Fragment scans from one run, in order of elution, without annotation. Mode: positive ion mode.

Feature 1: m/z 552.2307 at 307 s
top: 413.235, 493.195, 511.205, 529.213 | high: 395.224, 396.230, 414.240, 431.246, 494.195, 530.218

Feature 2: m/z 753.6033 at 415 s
top: 359.295 | high: 360.298 | mid: 135.114, 149.132, 163.148, 195.137, 249.182, 263.199, 323.273, 341.282

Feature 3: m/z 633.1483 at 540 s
top: 633.150 | mid: 223.059, 225.044, 301.057, 356.069, 357.070

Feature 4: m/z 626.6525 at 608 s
top: 623.033, 624.034 | mid: 190.901, 393.973, 477.003, 541.012, 559.022, 560.023, 622.030, 625.033

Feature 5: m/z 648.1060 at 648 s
top: 648.110 | low: 152.005

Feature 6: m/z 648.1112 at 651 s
top: 648.106 | mid: 152.005

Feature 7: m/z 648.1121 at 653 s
top: 648.107, 648.442

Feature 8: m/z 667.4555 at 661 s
top: 667.456, 667.787

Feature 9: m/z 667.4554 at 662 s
top: 667.455, 667.789

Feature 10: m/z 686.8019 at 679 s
top: 686.802 | low: 216.923

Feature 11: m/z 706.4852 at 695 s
top: 706.484 | mid: 226.950 | low: 90.975, 233.024, 686.798

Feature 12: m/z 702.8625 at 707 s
top: 226.951 | high: 158.964 | mid: 90.976, 156.989, 292.959, 294.938, 317.874, 362.928, 430.914

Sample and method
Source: Homo sapiens
Acquired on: impact
Treatment: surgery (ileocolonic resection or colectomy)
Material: feces
Clinical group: Crohn's disease
Project: SEED Grants - IBD Fecal
Accession: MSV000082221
